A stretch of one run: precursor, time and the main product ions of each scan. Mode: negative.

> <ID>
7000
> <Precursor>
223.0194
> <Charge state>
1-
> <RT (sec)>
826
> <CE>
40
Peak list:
> 99.926:100
> 89.003:53
> 172.130:52
> 58.051:51
> 179.010:49
> 69.966:45

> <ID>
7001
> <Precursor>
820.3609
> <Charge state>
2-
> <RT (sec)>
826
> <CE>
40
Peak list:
> 290.089:100
> 302.302:99
> 746.561:68
> 1350.608:48
> 255.235:42
> 1351.629:42
> 1059.533:33
> 291.090:30
> 1313.443:27
> 1204.891:26

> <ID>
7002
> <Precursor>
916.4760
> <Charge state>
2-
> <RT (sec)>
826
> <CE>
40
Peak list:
> 916.479:100
> 302.271:50
> 302.311:30
> 1681.609:24
> 1197.533:23
> 290.086:23
> 239.981:22
> 1468.036:21
> 284.274:21
> 603.213:20

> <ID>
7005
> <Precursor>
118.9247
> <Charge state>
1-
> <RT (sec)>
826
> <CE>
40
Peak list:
> 118.925:100
> 101.924:3
> 99.926:3

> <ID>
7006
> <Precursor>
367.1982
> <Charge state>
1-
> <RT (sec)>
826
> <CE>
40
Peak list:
> 328.325:100
> 219.269:90
> 308.328:82
> 196.121:74

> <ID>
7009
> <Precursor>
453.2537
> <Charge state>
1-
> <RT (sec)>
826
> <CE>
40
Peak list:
> 59.014:100
> 302.275:95
> 302.314:72
> 312.992:48
> 311.837:46
> 209.022:37

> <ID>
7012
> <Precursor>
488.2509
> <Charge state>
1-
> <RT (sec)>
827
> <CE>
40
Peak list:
> 488.252:100
> 302.305:78
> 130.018:41
> 302.273:39
> 129.901:34

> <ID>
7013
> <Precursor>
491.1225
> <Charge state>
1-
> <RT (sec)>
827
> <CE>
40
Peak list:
> 491.120:100
> 150.155:34
> 236.022:25
> 402.325:24
> 168.992:24

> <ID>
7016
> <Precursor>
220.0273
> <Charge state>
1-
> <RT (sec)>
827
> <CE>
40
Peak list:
> 220.027:100
> 89.002:10
> 88.006:6
> 143.926:4
> 117.929:4
> 202.016:3
> 87.007:2
> 202.851:2
> 175.952:2
> 176.020:2

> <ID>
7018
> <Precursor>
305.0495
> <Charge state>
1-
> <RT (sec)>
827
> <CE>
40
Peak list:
> 174.025:100
> 287.038:86
> 302.285:30
> 173.028:29
> 175.021:27
> 305.048:27
> 130.017:23
> 288.033:15
> 261.044:11
> 131.015:11

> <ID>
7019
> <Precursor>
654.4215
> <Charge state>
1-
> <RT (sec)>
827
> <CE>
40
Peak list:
> 654.420:100
> 539.392:31
> 114.020:21
> 131.047:19
> 302.285:16
> 237.136:15
> 458.331:12
> 233.140:12
> 158.898:12
> 349.357:11

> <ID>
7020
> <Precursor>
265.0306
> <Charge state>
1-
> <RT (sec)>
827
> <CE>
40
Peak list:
> 133.009:100
> 96.961:57
> 265.033:26
> 221.024:24
> 131.014:22
> 247.023:9
> 142.925:8
> 56.912:7
> 150.044:6
> 101.137:5

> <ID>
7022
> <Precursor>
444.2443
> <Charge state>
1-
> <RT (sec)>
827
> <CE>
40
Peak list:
> 444.244:100
> 302.293:25
> 116.840:10
> 63.985:10
> 116.929:9
> 149.941:9

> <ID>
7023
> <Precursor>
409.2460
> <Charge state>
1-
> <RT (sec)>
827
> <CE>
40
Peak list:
> 59.014:100
> 270.470:33
> 96.547:32
> 101.147:31
> 140.172:30
> 64.096:29
> 91.455:28
> 53.364:28
> 51.418:28
> 182.749:27

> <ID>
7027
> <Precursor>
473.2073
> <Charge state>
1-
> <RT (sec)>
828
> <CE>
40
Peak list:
> 302.309:100
> 302.269:90
> 225.263:44
> 250.788:42
> 209.057:40

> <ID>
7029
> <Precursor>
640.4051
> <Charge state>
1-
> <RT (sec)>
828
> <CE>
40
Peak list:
> 640.403:100
> 183.126:46
> 209.259:42
> 396.177:40
> 302.275:37
> 103.953:36
> 630.191:35
> 454.205:35
> 180.901:32
> 89.865:30

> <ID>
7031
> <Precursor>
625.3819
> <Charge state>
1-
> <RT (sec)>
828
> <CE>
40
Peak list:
> 381.159:100
> 363.150:35
> 625.377:21
> 302.299:13
> 543.524:9
> 581.544:8
> 413.015:8
> 159.062:7
> 121.989:7
> 365.126:7

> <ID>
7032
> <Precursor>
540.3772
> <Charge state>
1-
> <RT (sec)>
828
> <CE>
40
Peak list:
> 540.378:100
> 302.282:60
> 208.766:36
> 145.062:35
> 324.729:27

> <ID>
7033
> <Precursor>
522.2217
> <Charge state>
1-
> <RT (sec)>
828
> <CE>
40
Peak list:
> 504.214:100
> 302.300:64
> 73.070:60
> 513.236:49
> 50.944:45

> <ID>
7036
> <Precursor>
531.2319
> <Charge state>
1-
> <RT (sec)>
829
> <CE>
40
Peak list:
> 302.309:100
> 302.268:48
> 74.884:32
> 205.964:28
> 434.745:27
> 517.783:27
> 59.955:26
> 93.132:25
> 54.016:24

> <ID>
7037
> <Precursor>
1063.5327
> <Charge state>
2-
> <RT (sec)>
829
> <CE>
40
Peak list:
> 917.476:100
> 290.087:81
> 809.486:55
> 1275.779:53
> 732.448:53
> 288.012:51
> 158.680:48
> 197.760:47
> 245.163:47

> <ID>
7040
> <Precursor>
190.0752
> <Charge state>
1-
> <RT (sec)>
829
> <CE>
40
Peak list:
> 158.050:100
> 58.995:73
> 148.939:66
> 61.953:57
> 100.882:57
> 145.001:51

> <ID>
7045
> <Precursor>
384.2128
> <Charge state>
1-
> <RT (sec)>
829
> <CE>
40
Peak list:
> 59.014:100
> 324.192:17
> 60.017:11
> 277.143:7

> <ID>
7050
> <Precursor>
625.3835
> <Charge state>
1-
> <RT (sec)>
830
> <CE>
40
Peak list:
> 381.159:100
> 363.152:32
> 625.381:23
> 365.129:10
> 80.975:7
> 346.277:7
> 307.997:7

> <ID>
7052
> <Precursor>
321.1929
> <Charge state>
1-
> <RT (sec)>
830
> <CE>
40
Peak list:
> 321.193:100
> 76.970:46
> 303.182:44
> 150.989:9
> 94.981:9
> 305.161:7
> 287.151:7
> 134.994:4
> 74.991:4
> 152.969:4

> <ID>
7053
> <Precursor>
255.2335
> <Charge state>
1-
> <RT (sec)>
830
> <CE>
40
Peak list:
> 255.234:100
> 55.901:1

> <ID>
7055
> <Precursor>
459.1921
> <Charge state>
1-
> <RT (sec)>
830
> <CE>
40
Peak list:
> 154.948:100
> 399.164:29
> 302.296:22
> 214.914:17
> 441.127:16
> 59.977:14
> 65.882:13

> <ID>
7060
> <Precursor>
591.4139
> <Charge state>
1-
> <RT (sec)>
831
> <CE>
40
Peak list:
> 302.295:100
> 269.213:88
> 133.907:43
> 515.261:42
> 396.360:41
> 187.786:39
> 58.019:36
> 101.895:30

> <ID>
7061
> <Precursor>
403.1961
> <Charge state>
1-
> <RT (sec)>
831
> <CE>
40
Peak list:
> 321.193:100
> 303.181:40
> 156.944:24
> 76.970:23
> 403.198:20
> 375.078:14

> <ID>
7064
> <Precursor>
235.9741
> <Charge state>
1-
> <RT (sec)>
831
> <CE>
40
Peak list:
> 59.014:100
> 191.984:7
> 235.974:4

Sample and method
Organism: Mus musculus
Instrument: Thermo Q Exactive HF hybrid Orbitrap
Preparation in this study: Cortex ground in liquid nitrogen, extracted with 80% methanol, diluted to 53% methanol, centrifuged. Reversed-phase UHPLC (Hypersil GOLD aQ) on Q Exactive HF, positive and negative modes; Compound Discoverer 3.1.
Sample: genotype: FMR1 knockout; material: anterior cingulate cortex; chromatography: Reversed phase; Thermo Hypersil GOLD aQ (100 x 2.1mm,1.9um); sample source: Anterior Cingulate Cortex; treatment: KO
Data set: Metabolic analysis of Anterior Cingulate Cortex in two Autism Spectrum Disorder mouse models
